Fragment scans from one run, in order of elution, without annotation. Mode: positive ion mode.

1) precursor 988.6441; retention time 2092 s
(713.4469, 100)
(513.4268, 78)
(313.1750, 46)
(841.6110, 32)
(401.2839, 29)
(971.2725, 18)
(970.3156, 16)
(601.3447, 15)
(729.4331, 13)
(971.9354, 12)
(529.3976, 8)
(944.5967, 7)
(641.5999, 5)
(868.7417, 5)
(945.4861, 4)
(929.6300, 3)
(903.7147, 3)

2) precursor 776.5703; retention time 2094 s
(758.6678, 100)
(591.6681, 57)
(184.0134, 41)
(636.6006, 38)
(635.5800, 30)
(676.5248, 26)
(733.6189, 22)
(678.6106, 19)
(759.6487, 15)
(715.5243, 9)
(767.2123, 9)
(617.4456, 9)
(754.3231, 8)
(702.5430, 7)
(451.5366, 7)
(653.5947, 7)
(321.9319, 7)
(606.5785, 6)
(699.2933, 6)
(592.4171, 5)
(746.4801, 5)
(717.6848, 5)
(365.3553, 4)
(646.5016, 4)
(709.1090, 4)
(300.1329, 4)
(700.7844, 3)
(521.1283, 3)

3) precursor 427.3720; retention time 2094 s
(111.0425, 100)
(129.0528, 78)
(101.0584, 47)
(301.1377, 7)
(315.1531, 7)
(147.0629, 6)
(99.1158, 3)
(353.1885, 3)
(269.2061, 3)

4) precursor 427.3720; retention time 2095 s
(269.1644, 100)
(287.2940, 22)
(129.0728, 12)
(409.1881, 10)
(410.2506, 3)
(111.0185, 3)

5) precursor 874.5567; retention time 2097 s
(689.7640, 100)
(856.5326, 40)
(787.5360, 33)
(590.1107, 17)
(857.3564, 16)
(788.3441, 13)
(814.6838, 13)
(754.5870, 11)
(865.3715, 10)
(838.6682, 10)
(830.4445, 10)
(842.3182, 9)
(846.8434, 8)
(789.2632, 7)
(587.3660, 7)
(657.5553, 6)
(831.4832, 5)
(508.4514, 5)
(836.4734, 5)
(512.1307, 5)
(751.4886, 4)
(796.3734, 4)
(644.4966, 4)
(592.4171, 4)
(798.5957, 4)
(550.3853, 4)
(816.4261, 4)
(733.7534, 3)

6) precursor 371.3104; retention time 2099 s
(259.1642, 100)
(241.1491, 29)
(146.9967, 22)
(129.0442, 20)
(328.9654, 19)
(355.0706, 10)
(353.1720, 9)
(194.9986, 5)
(311.1044, 4)
(111.0195, 4)

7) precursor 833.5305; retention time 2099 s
(163.1091, 100)
(219.1708, 76)
(107.0476, 67)
(486.2151, 25)
(498.2153, 24)
(184.0703, 23)
(213.0873, 17)
(592.2550, 14)
(746.4667, 11)
(380.1757, 11)
(546.2510, 6)

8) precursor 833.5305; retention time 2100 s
(648.1845, 100)
(592.3173, 77)
(704.3181, 37)
(746.4388, 8)
(591.5894, 7)
(815.5619, 6)
(703.0726, 3)
(648.8870, 3)

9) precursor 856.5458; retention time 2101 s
(769.5140, 100)
(771.5143, 28)
(638.4506, 23)
(839.6466, 22)
(797.6884, 21)
(184.0536, 20)
(770.6195, 14)
(798.6235, 13)
(838.5897, 12)
(572.3525, 11)
(799.4531, 10)
(792.0824, 9)
(697.7211, 8)
(772.3820, 7)
(805.6422, 7)
(728.3121, 7)
(812.4352, 7)
(800.4641, 6)
(637.3011, 5)
(774.3668, 5)
(620.5873, 5)
(804.5031, 5)
(813.5214, 5)
(742.3979, 4)
(713.6296, 4)
(420.2095, 4)
(820.3724, 4)
(793.5120, 4)

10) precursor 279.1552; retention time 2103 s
(149.0213, 100)
(261.2173, 22)
(95.0842, 17)
(123.1158, 15)
(255.9100, 14)
(161.1315, 12)
(179.0333, 12)
(109.1000, 11)
(121.0996, 10)
(151.1449, 10)

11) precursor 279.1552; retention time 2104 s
(205.0388, 100)
(261.1472, 33)
(148.9400, 26)
(167.0442, 19)
(243.2023, 10)
(219.1028, 6)
(181.0441, 5)
(206.1577, 5)
(221.1667, 4)
(209.1200, 4)
(197.0601, 3)

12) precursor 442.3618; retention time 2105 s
(369.3062, 100)
(313.2705, 63)
(424.3347, 58)
(425.3443, 47)
(368.3746, 30)
(382.3687, 19)
(357.0753, 16)
(406.4738, 12)
(299.6766, 10)
(436.3429, 8)
(380.4005, 8)
(419.9009, 8)
(235.2162, 7)
(283.2932, 7)
(301.1840, 7)
(398.3651, 7)
(257.1509, 6)
(267.1162, 6)
(260.2516, 6)
(180.1063, 6)
(379.1339, 5)
(264.0297, 5)
(386.3150, 5)
(134.1544, 5)
(332.3626, 4)
(228.0922, 4)
(344.7035, 4)
(388.4485, 4)

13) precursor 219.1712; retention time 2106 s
(163.1451, 100)
(201.2010, 50)
(159.1135, 33)
(145.1620, 29)
(177.2132, 16)
(135.0198, 13)
(162.0512, 10)
(161.1024, 7)
(202.0806, 7)
(123.1126, 7)
(68.0443, 4)

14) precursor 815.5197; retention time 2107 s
(797.5789, 100)
(798.6449, 81)
(184.1022, 69)
(431.2365, 60)
(505.1919, 52)
(597.3771, 41)
(728.2572, 41)
(757.6550, 39)
(770.9727, 34)
(552.3519, 29)
(779.5249, 29)
(695.2681, 26)
(699.2487, 25)
(561.6785, 24)
(457.3585, 22)
(756.4254, 19)
(773.5812, 17)
(487.4347, 16)
(581.1907, 16)
(755.6594, 16)
(462.3125, 15)
(645.4196, 15)
(530.2705, 14)
(508.3035, 14)
(257.1592, 14)
(674.9365, 13)
(691.4366, 13)
(452.0105, 13)

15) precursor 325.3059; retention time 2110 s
(265.9846, 100)
(233.1611, 51)
(95.0842, 40)
(265.0017, 38)
(109.0996, 36)
(223.9747, 33)
(257.2435, 24)
(97.0999, 24)
(264.9790, 21)
(222.9723, 19)
(91.0531, 19)
(123.1150, 18)
(137.1304, 11)
(111.1150, 8)
(307.2542, 7)
(235.2376, 6)
(105.0320, 6)
(221.9877, 5)
(247.9695, 5)
(165.1614, 4)
(289.1857, 4)
(316.8584, 4)
(153.1196, 3)

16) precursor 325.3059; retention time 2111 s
(257.2153, 100)
(307.2594, 77)
(69.0665, 48)
(253.2500, 27)
(264.9362, 21)
(289.2107, 12)
(279.0889, 10)
(266.9077, 8)
(308.2563, 7)
(265.9557, 7)
(137.1021, 7)
(151.0358, 6)
(125.1003, 6)
(205.1788, 5)
(233.2319, 5)
(251.2728, 5)
(109.1506, 5)
(149.0174, 4)
(221.7533, 4)
(139.0981, 4)
(86.0903, 4)
(95.0794, 3)
(185.1202, 3)
(271.3195, 3)
(280.9150, 3)
(298.8241, 3)
(214.2722, 3)
(283.2146, 3)

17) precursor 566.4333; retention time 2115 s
(369.3348, 100)
(548.4642, 24)
(549.5144, 19)
(372.0534, 14)
(531.4225, 8)
(506.3230, 6)
(481.1099, 6)
(523.4856, 5)
(507.3911, 5)
(371.2283, 4)
(363.3140, 4)
(509.2441, 4)
(342.2703, 4)
(530.4882, 4)
(508.4726, 3)
(505.4848, 3)
(449.0959, 3)

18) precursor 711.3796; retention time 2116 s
(653.3407, 100)
(693.6469, 28)
(613.6917, 19)
(692.9585, 16)
(694.5969, 14)
(625.9609, 12)
(667.4236, 12)
(651.4336, 9)
(650.7288, 9)
(652.5620, 8)
(679.3492, 7)
(703.2423, 7)
(571.3047, 7)
(443.1765, 7)
(501.3983, 7)
(617.5175, 6)
(646.2506, 6)
(701.8591, 6)
(544.2759, 6)
(637.5748, 6)
(432.4060, 5)
(568.9711, 5)
(524.3885, 5)
(645.1874, 5)
(680.3257, 5)
(405.1812, 5)
(591.0006, 5)
(678.4111, 4)

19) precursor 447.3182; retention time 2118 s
(429.2145, 100)
(432.2555, 56)
(289.0979, 42)
(228.0998, 37)
(141.0391, 36)
(387.1255, 30)
(229.0981, 30)
(411.3631, 29)
(430.1513, 22)
(391.1223, 20)
(431.0979, 19)
(241.1755, 18)
(319.2486, 18)
(307.3055, 15)
(389.1513, 11)
(371.4379, 11)
(362.0261, 10)
(405.2468, 10)
(362.9196, 8)
(169.0824, 8)
(440.2107, 8)
(148.9148, 8)
(351.4156, 8)
(179.0086, 8)
(220.1764, 7)
(437.6731, 7)
(205.0206, 7)
(365.3633, 6)

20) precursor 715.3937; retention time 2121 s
(603.2693, 100)
(715.3933, 95)
(659.3307, 27)
(547.2077, 16)

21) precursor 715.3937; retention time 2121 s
(659.3850, 100)
(603.3453, 10)

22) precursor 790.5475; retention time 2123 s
(605.6839, 100)
(773.7235, 31)
(731.6686, 30)
(591.3533, 20)
(772.5372, 16)
(692.5984, 10)
(746.5261, 9)
(183.9874, 9)
(756.5016, 9)
(397.2228, 8)
(749.1263, 8)
(747.6125, 7)
(271.2651, 7)
(722.2617, 6)
(730.6005, 6)
(783.1107, 6)
(618.6158, 6)
(705.2819, 5)
(677.3910, 5)
(376.1503, 5)
(737.5109, 5)
(607.6453, 5)
(781.0587, 5)
(606.4227, 5)
(443.2966, 5)
(706.3112, 5)
(755.0852, 4)
(672.0148, 4)

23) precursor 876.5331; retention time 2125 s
(789.5424, 100)
(858.7529, 90)
(817.5740, 78)
(756.7023, 63)
(791.4329, 63)
(832.3979, 45)
(691.6913, 37)
(859.7437, 36)
(833.9573, 29)
(501.0945, 24)
(844.6221, 21)
(856.3572, 20)
(719.1056, 19)
(673.2694, 16)
(522.5123, 16)
(735.5597, 16)
(658.5729, 16)
(826.8000, 15)
(488.8329, 14)
(793.9626, 14)
(463.2612, 14)
(788.5367, 13)
(594.4268, 13)
(592.2151, 13)
(507.3268, 13)
(785.7549, 12)
(311.1654, 12)
(505.4417, 12)

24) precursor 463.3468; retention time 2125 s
(327.1912, 100)
(224.9764, 21)
(397.7729, 10)
(427.3803, 10)
(443.8386, 9)
(109.1415, 9)
(281.8501, 8)
(162.2061, 7)
(328.2542, 7)
(251.0713, 7)
(140.1728, 7)

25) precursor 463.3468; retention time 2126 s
(445.4665, 100)
(327.2733, 67)
(446.2136, 54)
(407.2750, 33)
(403.3294, 25)
(444.7540, 15)
(454.7706, 14)
(320.8727, 13)
(431.4179, 12)
(363.2183, 11)
(419.2428, 11)
(301.2805, 10)
(427.2119, 10)
(405.3920, 8)
(409.3056, 8)
(393.3082, 6)
(191.1917, 6)
(328.9945, 6)
(428.3085, 6)
(217.2384, 6)
(422.1636, 5)
(303.0360, 5)
(225.2738, 5)
(227.2572, 5)
(417.2778, 5)
(271.2244, 5)
(219.1304, 5)
(299.1820, 5)

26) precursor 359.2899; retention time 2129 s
(95.0842, 100)
(109.0996, 73)
(318.8515, 63)
(123.1151, 40)
(105.0684, 31)
(97.0998, 27)
(239.2330, 24)
(137.1304, 17)
(328.8467, 15)
(121.0630, 15)
(269.9619, 14)
(111.1152, 8)
(267.9638, 7)
(221.2226, 7)
(229.9197, 7)
(151.1457, 6)
(165.1611, 4)
(125.1306, 4)
(227.9217, 3)

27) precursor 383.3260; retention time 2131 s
(365.2890, 100)
(271.1372, 12)
(355.3856, 11)
(247.2692, 10)
(257.1924, 9)
(189.1530, 8)
(239.1879, 7)
(229.0768, 6)
(325.2422, 6)
(313.2996, 5)
(243.1666, 5)
(163.1373, 5)
(217.1752, 5)
(301.3016, 4)
(341.2704, 4)
(339.3431, 4)
(287.2475, 4)
(175.1336, 4)
(203.1910, 4)
(299.1674, 4)
(193.2207, 4)
(177.1321, 3)
(245.1563, 3)
(211.0378, 3)
(285.1781, 3)
(327.2586, 3)
(309.2790, 3)
(253.1130, 3)

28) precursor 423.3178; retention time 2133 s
(405.2604, 100)
(414.8265, 41)
(406.3137, 37)
(363.2225, 16)
(339.0207, 16)
(297.0482, 14)
(364.2678, 12)
(367.3275, 12)
(255.2013, 11)
(387.4096, 11)
(407.0718, 8)
(381.2308, 8)
(311.0470, 8)
(368.3274, 8)
(365.1067, 8)
(321.3375, 7)
(379.8982, 7)
(378.9834, 6)
(338.0466, 6)
(318.9875, 6)
(187.1511, 6)
(233.1600, 5)
(349.2598, 5)
(261.1734, 5)
(352.3590, 5)
(203.1874, 4)
(283.2428, 4)
(231.1281, 4)

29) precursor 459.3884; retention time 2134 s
(403.2813, 100)
(442.3751, 97)
(441.2407, 66)
(450.3043, 28)
(399.2319, 23)
(400.4401, 16)
(373.9496, 14)
(339.3931, 14)
(420.8902, 13)
(371.1531, 12)
(380.8054, 11)
(385.4526, 11)
(375.1685, 9)
(423.2033, 9)
(191.0319, 8)
(297.2362, 8)
(383.2397, 7)
(298.1755, 7)
(414.3602, 7)
(424.8388, 7)
(415.3364, 7)
(427.0614, 6)
(417.3513, 6)
(341.3034, 6)
(311.2276, 6)
(327.0208, 5)
(251.1975, 5)
(431.2779, 5)

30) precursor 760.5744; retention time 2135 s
(184.0722, 100)
(742.5272, 27)
(715.4338, 14)
(280.9832, 6)
(743.6105, 6)
(575.6414, 5)
(606.6200, 5)
(619.6013, 4)
(504.1930, 3)
(675.2588, 3)
(283.0473, 3)
(431.0962, 3)

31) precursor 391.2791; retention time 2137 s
(279.0854, 100)
(148.9299, 94)
(113.0384, 29)
(261.0627, 22)
(166.9615, 16)
(71.0770, 7)
(247.0776, 5)
(260.2207, 4)
(275.0887, 4)

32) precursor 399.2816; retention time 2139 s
(299.1454, 100)
(255.1754, 31)
(381.2800, 31)
(199.0371, 13)
(273.1649, 7)
(339.2375, 5)
(129.0824, 4)
(363.3247, 4)
(287.2105, 3)

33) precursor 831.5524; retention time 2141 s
(184.0703, 100)
(185.0739, 17)

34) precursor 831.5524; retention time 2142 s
(231.1069, 100)
(813.5247, 84)
(521.3501, 62)
(184.0349, 62)
(503.3832, 51)
(646.7650, 37)
(768.6539, 30)
(746.7799, 28)
(744.5553, 28)
(771.7179, 27)
(809.7267, 26)
(613.4183, 25)
(520.4622, 22)
(795.7384, 21)
(609.2415, 19)
(730.7069, 19)
(765.4462, 19)
(392.7993, 18)
(745.9888, 18)
(725.4470, 16)
(604.3501, 16)
(360.1486, 16)
(814.6068, 15)
(728.1168, 15)
(821.6709, 14)
(475.3657, 13)
(185.1510, 13)
(761.1759, 13)

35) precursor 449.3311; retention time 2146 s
(431.4592, 100)
(389.2017, 34)
(413.3717, 23)
(433.1862, 19)
(392.9713, 18)
(243.1093, 18)
(432.2664, 16)
(282.2383, 16)
(405.1407, 14)
(387.0246, 14)
(364.0339, 14)
(403.3987, 13)
(419.4543, 9)
(108.9756, 9)
(373.2836, 9)
(146.9574, 8)
(414.3889, 8)
(277.0617, 8)
(375.3976, 7)
(307.2052, 7)
(122.9540, 7)
(292.0493, 7)
(284.8802, 6)
(315.3356, 6)
(407.4576, 6)
(361.3384, 6)
(217.1870, 6)
(377.8606, 5)

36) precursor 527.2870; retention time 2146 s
(289.0974, 100)
(161.0603, 78)
(395.2106, 74)
(123.0454, 47)
(321.1234, 33)
(259.0872, 33)
(175.1120, 31)
(175.0758, 27)
(143.0501, 26)
(527.2864, 22)
(145.0657, 21)
(339.1486, 18)
(105.0352, 17)
(109.0300, 11)
(357.1589, 11)
(323.1726, 7)
(207.0207, 7)
(91.0199, 7)
(157.1018, 6)
(177.0103, 6)
(495.2595, 6)
(131.0502, 6)
(159.0177, 6)
(307.1062, 6)
(353.1294, 5)
(215.0796, 5)
(439.1982, 5)
(133.0295, 5)

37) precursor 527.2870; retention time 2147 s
(289.0337, 100)
(321.0840, 98)
(395.1671, 33)
(495.2657, 26)
(413.2024, 16)
(357.2334, 12)
(509.3330, 11)
(439.3070, 11)
(510.3509, 7)
(259.0757, 4)
(518.7311, 4)

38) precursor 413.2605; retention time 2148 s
(301.1562, 100)
(395.2663, 72)
(269.2853, 53)
(255.1258, 41)
(396.2885, 20)
(352.3375, 13)
(273.2436, 12)
(353.3913, 10)
(287.2579, 9)
(377.3010, 9)
(371.2090, 8)
(355.1308, 8)
(189.0576, 8)
(129.0587, 7)
(326.2742, 7)
(381.3899, 6)
(313.2383, 6)
(281.2190, 6)
(367.2597, 6)
(283.1995, 5)
(369.7778, 5)
(171.0104, 5)
(325.2309, 5)
(372.1287, 5)
(299.1715, 4)
(227.1531, 4)
(315.2523, 4)
(316.8926, 4)

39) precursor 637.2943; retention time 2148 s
(581.2339, 100)
(525.1716, 89)
(393.0805, 71)
(337.0186, 64)
(469.1099, 23)
(184.0703, 14)
(147.1146, 13)
(239.0431, 10)
(637.2934, 5)
(295.1049, 5)

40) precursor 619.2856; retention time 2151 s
(563.2288, 100)
(507.1381, 34)
(335.2057, 17)
(601.3959, 13)
(271.1065, 10)
(433.1711, 7)
(279.1448, 7)
(241.2023, 7)
(269.2761, 7)
(333.2007, 6)
(559.4387, 5)
(534.1265, 5)
(215.0541, 4)
(451.1234, 3)

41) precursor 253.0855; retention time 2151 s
(168.9814, 100)
(229.9200, 83)
(108.9249, 63)
(116.9663, 52)
(195.0329, 34)
(132.9609, 24)
(239.9158, 24)
(150.9539, 16)
(192.9996, 14)
(126.9350, 9)
(196.1659, 9)
(211.0279, 7)
(109.0997, 7)
(123.1152, 7)
(138.9909, 7)
(95.0839, 6)
(211.0089, 5)
(137.1294, 5)
(227.9228, 5)
(98.9829, 4)
(235.1618, 4)
(150.9715, 4)
(211.9103, 4)
(211.1433, 4)
(133.0984, 4)
(120.1428, 3)
(207.2060, 3)
(107.0842, 3)

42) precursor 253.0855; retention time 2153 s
(195.0408, 100)
(235.1496, 73)
(210.9945, 61)
(192.9877, 30)
(217.1615, 14)
(169.0049, 6)
(175.0878, 5)
(236.1501, 4)
(123.1642, 4)
(177.2040, 3)
(151.1972, 3)
(197.1492, 3)

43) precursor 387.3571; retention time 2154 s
(369.3322, 100)
(287.2745, 27)
(233.1501, 21)
(219.1362, 11)
(275.1798, 10)
(273.2646, 10)
(301.2773, 10)
(221.2482, 9)
(193.2332, 8)
(247.2438, 7)
(189.1808, 7)
(205.1835, 7)
(261.2080, 6)
(257.1890, 6)
(259.2471, 6)
(331.2253, 5)
(179.1415, 5)
(161.0923, 4)
(303.3000, 4)
(243.2988, 4)
(289.2900, 4)
(149.1752, 3)
(327.2333, 3)
(123.0669, 3)
(165.1513, 3)
(215.1651, 3)
(313.3564, 3)

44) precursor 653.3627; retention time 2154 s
(171.1354, 100)
(184.0711, 85)
(179.0434, 83)
(597.2651, 64)
(149.0338, 59)
(621.2971, 49)
(565.2376, 48)
(363.1629, 48)
(447.1666, 31)
(557.3368, 30)
(172.1386, 25)
(129.0682, 24)
(133.0844, 24)
(446.9720, 22)
(575.3456, 21)
(426.0478, 20)
(565.0439, 19)
(514.7820, 19)
(377.4133, 17)
(137.1590, 16)
(115.9815, 16)

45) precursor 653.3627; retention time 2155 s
(621.3613, 100)
(635.3176, 83)
(636.3635, 81)
(597.2963, 73)
(447.2156, 48)
(565.3445, 45)
(637.1807, 25)
(595.4421, 21)
(577.4164, 20)
(171.0473, 19)
(339.0008, 19)
(549.0380, 18)
(569.1140, 17)
(527.3712, 16)
(541.6728, 16)
(575.3602, 16)
(369.0250, 15)
(391.0137, 13)
(610.2996, 13)
(414.8749, 12)
(311.0626, 12)
(307.1187, 12)
(183.9699, 11)
(609.1684, 11)
(523.1127, 10)
(616.8660, 10)
(557.4932, 10)
(451.1930, 10)

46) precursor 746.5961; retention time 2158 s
(184.0079, 100)
(729.4697, 24)
(605.5672, 20)
(728.5223, 19)
(547.3570, 9)
(648.6497, 4)
(662.0138, 4)
(219.2523, 4)
(631.6906, 4)
(508.4389, 4)
(561.6431, 3)
(711.1312, 3)
(666.8368, 3)
(701.3610, 3)

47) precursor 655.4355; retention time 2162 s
(638.3257, 100)
(637.3828, 39)
(599.4891, 38)
(597.4621, 13)
(595.3549, 13)
(619.2653, 12)
(596.7560, 11)
(461.4242, 11)
(515.2765, 10)
(483.2038, 10)
(639.1631, 9)
(535.6317, 8)
(611.3775, 7)
(570.0468, 7)
(283.2563, 6)
(573.1688, 6)
(469.3112, 4)
(509.5001, 4)
(369.2266, 4)
(416.8836, 4)
(565.3638, 4)
(346.8363, 3)
(262.2536, 3)
(529.6538, 3)
(643.8428, 3)
(201.1419, 3)
(435.3526, 3)

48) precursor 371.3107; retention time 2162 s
(195.0329, 100)
(116.9663, 15)
(329.0023, 11)
(310.9919, 9)
(268.9456, 7)
(111.0424, 4)
(129.0528, 4)
(353.0393, 4)
(159.0125, 3)

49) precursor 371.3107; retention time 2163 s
(259.1237, 100)
(355.0240, 39)
(328.9713, 29)
(241.0552, 29)
(128.9746, 21)
(146.9734, 19)
(353.1504, 14)
(194.9749, 7)
(295.0607, 4)

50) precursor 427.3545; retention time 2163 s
(111.0424, 100)
(129.0527, 66)
(101.0583, 45)
(147.0630, 6)
(269.2082, 5)
(315.1501, 5)
(301.1378, 4)
(109.1005, 4)
(325.9786, 3)

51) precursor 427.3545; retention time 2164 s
(269.1530, 100)
(287.2692, 27)
(128.9716, 16)
(409.2718, 8)
(111.0952, 5)
(315.2398, 3)

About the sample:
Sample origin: Homo sapiens
Acquired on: LTQ Orbitrap Velos
Extract: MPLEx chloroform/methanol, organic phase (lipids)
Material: cultured lung cells, lipid extract
Strain: Calu-3
Treatment: pandemic H1N1 influenza virus (Cal04)
Time: 48 h
Method: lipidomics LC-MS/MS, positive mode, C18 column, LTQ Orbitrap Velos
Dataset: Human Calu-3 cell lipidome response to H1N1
